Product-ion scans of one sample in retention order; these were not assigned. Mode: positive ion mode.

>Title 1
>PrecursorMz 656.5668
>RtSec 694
No.	mass/charge	Abund
1	336.317	100
2	108.018	32
3	400.317	26
4	337.320	25
5	401.319	9
6	654.561	8
7	653.549	6
8	382.305	6
9	656.561	4
10	318.307	3
11	338.322	3
12	289.167	3
13	653.503	2
14	309.209	2
15	399.294	2
16	402.320	2
17	109.070	2
18	293.270	2
19	403.307	1
20	123.089	1
21	398.312	1
22	109.020	1
23	237.089	1
24	275.256	1
25	175.098	1
26	91.023	1
27	110.012	1
28	591.470	1
29	84.994	1
30	211.082	1
31	325.149	1
32	121.074	1
33	290.175	1
34	209.057	1
35	325.111	1
36	383.314	1

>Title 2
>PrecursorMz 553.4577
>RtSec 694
No.	mass/charge	Abund
1	553.456	100
2	550.626	96
3	551.630	58
4	296.321	10
5	269.175	6
6	550.565	5
7	209.060	3
8	551.442	3
9	551.283	3
10	295.140	2
11	297.318	2
12	335.136	2
13	298.335	2
14	323.176	2
15	119.055	2
16	237.100	2
17	253.083	2
18	133.075	2
19	179.086	2
20	181.065	2
21	235.113	2
22	551.223	2
23	353.186	2
24	123.005	2
25	195.077	2
26	463.217	2
27	121.071	2
28	267.104	2
29	229.178	2
30	97.070	2
31	251.111	2
32	161.110	1
33	302.272	1
34	179.048	1
35	299.339	1
36	235.076	1

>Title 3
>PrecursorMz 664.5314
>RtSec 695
No.	mass/charge	Abund
1	664.531	100
2	600.532	35
3	408.284	32
4	344.282	15
5	601.535	14
6	409.288	8
7	346.298	4
8	345.287	3
9	136.047	3
10	602.540	2
11	410.285	2
12	662.513	2
13	362.295	1
14	393.259	1
15	347.299	1
16	649.507	1
17	661.542	1
18	598.517	1
19	150.064	1
20	418.324	1
21	262.199	1
22	411.283	1

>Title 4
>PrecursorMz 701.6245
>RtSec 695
No.	mass/charge	Abund
1	336.316	100
2	400.316	71
3	337.320	26
4	108.017	24
5	401.322	14
6	382.304	6
7	402.318	4
8	567.472	3
9	699.566	3
10	338.323	3
11	383.307	3
12	699.624	2
13	318.301	2
14	321.158	2
15	698.577	2
16	592.578	2
17	352.312	2
18	422.292	2
19	90.003	2
20	416.318	2
21	568.489	1
22	640.551	1
23	656.566	1
24	416.220	1
25	329.147	1
26	293.273	1
27	109.020	1
28	662.532	1
29	336.266	1
30	95.055	1
31	699.342	1
32	110.013	1
33	267.103	1
34	295.137	1

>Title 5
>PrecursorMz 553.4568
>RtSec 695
No.	mass/charge	Abund
1	550.628	100
2	553.456	47
3	551.629	44
4	296.323	6
5	298.335	3
6	159.094	3
7	551.273	3
8	551.349	3
9	237.091	3
10	123.012	3
11	173.110	3
12	269.174	3
13	169.025	2
14	105.037	2
15	223.071	2
16	551.460	2
17	551.520	2
18	267.106	2
19	296.229	2
20	217.028	2
21	295.101	2
22	181.062	2
23	185.110	2
24	551.422	2
25	279.143	1
26	325.151	1
27	307.105	1
28	550.529	1
29	423.201	1
30	121.033	1
31	193.060	1
32	269.224	1
33	534.594	1
34	211.093	1
35	309.118	1
36	491.246	1

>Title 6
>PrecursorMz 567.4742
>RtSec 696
No.	mass/charge	Abund
1	567.473	100
2	565.457	24
3	311.223	10
4	564.603	9
5	264.214	7
6	565.529	5
7	565.608	5
8	309.279	4
9	95.053	3
10	209.058	3
11	312.229	3
12	309.207	3
13	237.093	3
14	521.473	2
15	520.475	2
16	565.313	2
17	223.079	2
18	137.029	2
19	282.269	2
20	565.286	2
21	314.270	2
22	307.107	2
23	313.245	2
24	123.013	2
25	507.316	1
26	564.506	1
27	195.078	1
28	235.110	1
29	321.152	1
30	323.137	1
31	81.038	1
32	310.210	1
33	107.055	1
34	295.101	1
35	564.376	1
36	130.055	1

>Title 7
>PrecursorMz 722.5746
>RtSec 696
No.	mass/charge	Abund
1	722.574	100
2	438.296	29
3	658.576	29
4	374.295	12
5	659.577	12
6	439.299	8
7	685.435	7
8	719.571	5
9	375.300	3
10	720.584	3
11	660.581	3
12	440.295	2
13	166.063	1
14	376.315	1
15	501.458	1
16	642.582	1
17	152.043	1
18	307.252	1
19	686.436	1
20	311.135	1
21	463.356	1
22	587.531	1
23	181.062	1
24	123.010	1
25	707.564	1
26	124.009	1
27	719.478	1
28	466.345	1
29	588.541	1
30	720.476	1
31	163.128	1
32	184.050	1
33	283.105	1
34	551.326	1
35	571.469	1
36	607.388	1

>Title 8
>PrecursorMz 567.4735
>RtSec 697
No.	mass/charge	Abund
1	567.473	100
2	565.455	25
3	564.607	22
4	311.220	17
5	264.217	14
6	565.531	11
7	565.611	9
8	565.341	4
9	309.279	4
10	237.096	4
11	312.226	4
12	520.471	3
13	365.187	3
14	282.263	3
15	133.074	3
16	265.222	3
17	565.292	3
18	309.207	3
19	564.457	3
20	310.298	3
21	223.078	3
22	209.059	2
23	565.256	2
24	130.059	2
25	93.037	2
26	300.278	2
27	123.014	2
28	564.510	2
29	289.127	2
30	283.265	2
31	264.254	2
32	521.474	2
33	321.158	2
34	265.090	2
35	177.110	1
36	310.216	1

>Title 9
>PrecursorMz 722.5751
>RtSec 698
No.	mass/charge	Abund
1	722.574	100
2	438.296	27
3	658.573	23
4	374.294	12
5	659.577	12
6	439.298	7
7	375.298	3
8	685.438	3
9	660.582	2
10	307.248	2
11	440.297	2
12	719.582	2
13	152.044	2
14	376.307	1
15	720.565	1
16	166.061	1
17	686.435	1
18	463.343	1
19	707.548	1
20	501.458	1
21	587.529	1
22	642.581	1
23	306.229	1
24	308.249	1

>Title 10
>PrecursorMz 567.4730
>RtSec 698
No.	mass/charge	Abund
1	567.473	100
2	565.458	98
3	564.607	29
4	264.218	17
5	311.221	13
6	565.605	10
7	565.518	8
8	565.297	7
9	550.553	7
10	564.448	6
11	564.498	6
12	309.208	5
13	137.032	5
14	282.261	5
15	284.280	4
16	520.467	4
17	285.207	4
18	328.337	4
19	335.168	4
20	207.079	4
21	151.086	4
22	209.116	3
23	267.258	3
24	237.092	3
25	311.302	3
26	209.065	3
27	177.067	3
28	139.049	3
29	551.564	3
30	97.069	3
31	235.116	3
32	323.133	3
33	505.236	3
34	281.122	3
35	291.145	3
36	123.016	3

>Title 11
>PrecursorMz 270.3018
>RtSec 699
No.	mass/charge	Abund
1	270.302	100
2	186.201	30
3	226.235	16
4	187.208	5
5	184.187	4
6	102.097	3
7	227.240	3
8	85.069	3
9	254.230	2
10	83.048	2
11	230.128	2
12	204.043	2
13	188.148	2
14	121.937	2
15	147.092	2

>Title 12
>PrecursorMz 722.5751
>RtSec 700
No.	mass/charge	Abund
1	722.576	100
2	438.297	30
3	658.576	21
4	374.295	15
5	659.579	11
6	439.299	9
7	375.300	4
8	660.587	3
9	440.296	2
10	720.565	2
11	685.440	2
12	719.562	1
13	307.251	1
14	152.045	1
15	587.535	1
16	376.304	1
17	501.462	1
18	642.580	1
19	463.352	1
20	166.062	1
21	661.588	1
22	466.299	1

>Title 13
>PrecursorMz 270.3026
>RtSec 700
No.	mass/charge	Abund
1	270.301	100
2	186.200	31
3	226.236	15
4	187.204	8
5	184.185	5
6	227.237	4
7	100.081	3
8	83.052	3
9	148.064	3
10	268.244	3
11	142.137	2
12	230.126	2
13	254.233	2
14	102.097	2

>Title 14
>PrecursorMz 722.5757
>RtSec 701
No.	mass/charge	Abund
1	722.575	100
2	438.296	29
3	658.576	24
4	374.296	14
5	659.578	11
6	439.301	8
7	375.301	3
8	660.579	2
9	440.295	2
10	376.310	1
11	685.438	1
12	720.582	1
13	152.043	1
14	307.248	1
15	719.568	1
16	463.350	1
17	642.584	1
18	166.062	1
19	501.458	1
20	441.299	1
21	587.537	1
22	590.546	1
23	588.548	1
24	686.438	1

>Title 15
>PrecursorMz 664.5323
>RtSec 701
No.	mass/charge	Abund
1	664.533	100
2	662.517	52
3	600.531	38
4	408.285	33
5	598.518	21
6	406.270	21
7	601.536	15
8	344.283	15
9	409.290	9
10	342.266	8
11	661.540	8
12	136.048	4
13	599.518	4
14	602.535	4
15	407.273	3
16	410.278	3
17	345.289	3
18	191.049	2
19	123.013	2
20	411.285	2
21	649.501	2
22	405.300	2
23	447.270	2
24	331.255	2
25	237.097	2
26	125.032	2
27	133.078	2
28	341.156	2
29	595.510	2
30	404.306	2
31	161.110	2
32	211.078	2
33	132.073	2
34	175.127	2
35	311.284	2
36	304.205	2

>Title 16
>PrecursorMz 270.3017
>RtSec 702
No.	mass/charge	Abund
1	270.302	100
2	186.201	35
3	226.234	15
4	102.095	4
5	83.051	4
6	187.206	4
7	227.239	3
8	114.097	3
9	268.251	3
10	158.165	2
11	184.189	2

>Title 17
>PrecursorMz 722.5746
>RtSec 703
No.	mass/charge	Abund
1	722.575	100
2	438.296	34
3	658.575	28
4	374.296	17
5	659.581	12
6	439.298	10
7	375.302	3
8	685.436	3
9	660.582	3
10	440.296	2
11	376.308	2
12	152.045	2
13	720.557	1
14	307.249	1
15	719.569	1
16	707.547	1
17	587.532	1
18	501.458	1
19	642.579	1
20	237.093	1
21	643.579	1
22	441.297	1
23	708.563	1

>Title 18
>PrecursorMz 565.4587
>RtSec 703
No.	mass/charge	Abund
1	565.458	100
2	563.502	65
3	264.219	25
4	307.248	23
5	563.397	14
6	309.276	13
7	284.282	11
8	563.247	10
9	267.257	9
10	282.268	9
11	562.381	8
12	520.478	7
13	265.220	7
14	563.299	7
15	309.203	7
16	310.284	7
17	193.063	6
18	181.064	5
19	249.095	5
20	311.221	5
21	265.095	5
22	328.343	4
23	550.559	4
24	163.048	4
25	237.094	4
26	562.557	4
27	405.254	4
28	307.149	4
29	521.464	4
30	503.285	4
31	209.055	4
32	119.058	4
33	285.205	4
34	563.120	4
35	225.150	4
36	268.126	4

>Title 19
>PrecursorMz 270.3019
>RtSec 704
No.	mass/charge	Abund
1	270.302	100
2	186.200	30
3	226.234	13
4	187.203	6
5	102.097	4
6	158.166	3
7	227.240	3
8	119.056	2
9	268.246	2
10	256.252	2
11	69.032	2
12	114.099	2
13	214.159	2
14	184.188	2
15	209.136	2
16	230.124	2

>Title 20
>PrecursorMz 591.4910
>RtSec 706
No.	mass/charge	Abund
1	591.490	100
2	335.246	37
3	320.231	20
4	335.188	18
5	363.278	15
6	336.249	10
7	589.430	6
8	588.539	6
9	589.485	5
10	336.188	5
11	364.286	4
12	338.244	4
13	589.556	4
14	307.193	3
15	337.202	3
16	199.128	3
17	321.231	3
18	165.073	2
19	123.011	2
20	292.247	2
21	290.247	2
22	309.207	2
23	308.195	2
24	310.294	2
25	437.192	2
26	163.050	2
27	588.433	2
28	257.231	2
29	105.039	2
30	512.518	2
31	237.097	2
32	83.053	2
33	132.958	2
34	362.266	2
35	334.281	2
36	349.260	2

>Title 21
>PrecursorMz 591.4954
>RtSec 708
No.	mass/charge	Abund
1	591.496	100
2	335.245	45
3	335.188	16
4	320.231	9
5	336.248	9
6	363.280	5
7	588.552	4
8	336.195	4
9	589.417	3
10	338.241	3
11	589.479	3
12	337.257	2
13	112.083	2
14	321.232	2
15	364.279	2
16	589.366	2
17	123.014	2
18	589.547	2
19	589.334	1
20	291.147	1
21	280.259	1
22	309.204	1
23	308.197	1
24	253.182	1
25	588.474	1
26	351.172	1
27	221.110	1
28	253.085	1
29	277.172	1
30	307.134	1
31	323.144	1
32	193.066	1
33	290.235	1
34	179.083	1
35	123.085	1
36	145.074	1

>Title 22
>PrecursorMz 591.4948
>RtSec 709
No.	mass/charge	Abund
1	591.495	100
2	335.246	56
3	336.251	11
4	335.190	5
5	588.554	5
6	320.232	5
7	363.276	4
8	589.401	2
9	589.516	2
10	307.190	2
11	336.194	2
12	123.012	2
13	165.067	1
14	337.250	1
15	310.295	1
16	112.082	1
17	95.053	1
18	338.246	1
19	133.075	1
20	321.231	1
21	323.138	1
22	209.057	1
23	255.113	1
24	311.308	1
25	364.279	1
26	181.060	1
27	293.162	1
28	193.065	1
29	177.069	1
30	365.291	1
31	521.269	1
32	391.199	1
33	589.331	1
34	339.233	1
35	337.207	1
36	290.236	1

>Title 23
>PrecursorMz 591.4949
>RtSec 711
No.	mass/charge	Abund
1	591.495	100
2	335.246	49
3	336.251	11
4	588.548	4
5	320.228	3
6	112.082	2
7	589.461	2
8	363.278	1
9	123.016	1
10	337.249	1
11	338.240	1
12	588.471	1
13	310.297	1
14	589.511	1
15	589.383	1
16	95.056	1
17	277.131	1
18	165.066	1
19	335.180	1
20	265.091	1
21	349.262	1
22	237.090	1
23	588.285	1
24	257.234	1
25	321.230	1

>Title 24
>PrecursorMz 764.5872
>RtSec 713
No.	mass/charge	Abund
1	764.587	100
2	480.310	24
3	700.589	23
4	416.308	16
5	701.591	10
6	481.310	7
7	417.312	7
8	702.590	4
9	642.581	3
10	658.575	3
11	418.320	2
12	482.311	2
13	761.612	2
14	643.586	2
15	101.040	1
16	749.570	1
17	762.601	1
18	375.293	1
19	434.321	1
20	358.296	1
21	194.061	1
22	374.290	1
23	85.065	1
24	761.550	1
25	659.565	1
26	407.206	1
27	628.570	1
28	568.532	1
29	760.629	1
30	750.572	1
31	437.209	1
32	709.515	1
33	163.054	1
34	640.567	1
35	199.023	1
36	762.483	1

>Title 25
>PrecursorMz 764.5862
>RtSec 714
No.	mass/charge	Abund
1	764.586	100
2	480.308	26
3	700.589	24
4	416.309	16
5	701.588	11
6	481.311	6
7	417.309	4
8	642.581	3
9	482.308	3
10	658.571	3
11	702.588	3
12	643.582	2
13	659.574	2
14	418.323	2
15	700.522	1
16	358.301	1
17	761.592	1
18	762.624	1
19	194.061	1
20	101.040	1
21	628.563	1
22	177.065	1
23	749.574	1
24	374.292	1
25	629.568	1
26	507.375	1
27	359.303	1
28	375.286	1
29	419.324	1
30	750.576	1
31	703.590	1
32	139.988	1
33	263.116	1
34	762.578	1

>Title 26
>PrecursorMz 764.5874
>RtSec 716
No.	mass/charge	Abund
1	764.585	100
2	700.587	29
3	480.309	27
4	416.307	23
5	701.589	14
6	481.310	8
7	417.312	6
8	642.582	4
9	702.594	3
10	658.578	3
11	482.307	3
12	418.321	2
13	643.585	2
14	761.598	2
15	358.300	2
16	628.563	2
17	101.040	1
18	359.304	1
19	194.062	1
20	253.087	1
21	762.611	1
22	703.601	1
23	707.519	1
24	374.292	1
25	348.238	1
26	483.335	1
27	180.078	1
28	128.116	1
29	761.514	1
30	325.113	1
31	347.136	1
32	381.200	1
33	383.360	1
34	722.678	1
35	357.193	1
36	137.028	1

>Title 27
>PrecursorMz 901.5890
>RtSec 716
No.	mass/charge	Abund
1	591.259	100
2	623.284	68
3	901.587	66
4	592.263	37
5	624.290	29
6	563.266	21
7	622.279	18
8	869.560	16
9	870.568	14
10	531.236	13
11	564.268	11
12	593.268	7
13	625.287	7
14	559.230	6
15	532.240	5
16	898.662	5
17	871.550	5
18	899.687	4
19	607.257	4
20	560.235	3
21	590.250	3
22	573.250	3
23	594.265	2
24	109.074	2
25	549.245	2
26	562.252	2
27	139.046	2
28	624.218	2
29	195.078	2
30	357.196	2
31	317.238	2
32	837.608	2
33	899.525	2
34	515.236	2
35	541.237	1
36	349.190	1

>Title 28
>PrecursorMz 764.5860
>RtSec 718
No.	mass/charge	Abund
1	764.586	100
2	700.589	33
3	480.309	30
4	416.308	20
5	701.587	14
6	481.312	9
7	761.595	9
8	702.609	5
9	417.312	5
10	482.311	4
11	642.578	3
12	659.574	3
13	762.613	3
14	628.566	3
15	762.558	2
16	325.150	2
17	237.093	2
18	418.311	2
19	383.358	2
20	375.301	2
21	194.060	2
22	658.574	2
23	184.052	2
24	101.038	2
25	279.139	2
26	428.377	2
27	235.116	2
28	419.323	1
29	437.183	1
30	310.264	1
31	568.522	1
32	761.508	1
33	163.045	1
34	454.236	1
35	420.282	1
36	398.977	1

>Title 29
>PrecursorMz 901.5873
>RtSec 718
No.	mass/charge	Abund
1	591.260	100
2	623.286	65
3	901.589	60
4	592.262	47
5	624.288	27
6	622.279	21
7	869.560	19
8	563.261	12
9	870.562	12
10	593.265	11
11	531.236	11
12	559.230	6
13	871.563	5
14	625.292	5
15	564.264	5
16	899.698	5
17	561.251	4
18	560.239	4
19	590.247	3
20	532.243	3
21	898.658	3
22	607.255	3
23	558.237	2
24	839.550	2
25	897.732	2
26	562.235	2
27	830.603	2
28	223.077	1
29	575.258	1
30	897.672	1
31	565.242	1
32	379.161	1
33	534.576	1
34	533.237	1
35	574.249	1
36	609.259	1

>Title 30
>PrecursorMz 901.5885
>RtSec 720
No.	mass/charge	Abund
1	591.260	100
2	623.285	52
3	901.590	43
4	592.261	41
5	624.292	26
6	563.263	20
7	869.562	17
8	622.277	16
9	870.561	12
10	559.230	9
11	593.264	8
12	531.235	8
13	564.269	7
14	560.240	4
15	871.571	3
16	625.293	3
17	590.249	3
18	561.244	3
19	515.248	3
20	532.229	3
21	565.275	2
22	899.682	2
23	565.233	1
24	503.232	1
25	897.667	1
26	575.263	1
27	605.273	1
28	573.247	1
29	626.246	1
30	624.210	1

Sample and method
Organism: Sarcophyton glaucum
Instrument: maXis
Study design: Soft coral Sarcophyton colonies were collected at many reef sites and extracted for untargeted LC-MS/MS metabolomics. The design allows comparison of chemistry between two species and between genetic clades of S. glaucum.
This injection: material: soft coral tissue, dried; extract: dichloromethane-methanol (1:1); latitude and longitude as deposited: 7.27 N, 134.53 E; method: C18 reverse phase, ESI positive, maXis; genotype: clade F
Dataset: Sarcophyton coral samples from Palau
Keywords: coral
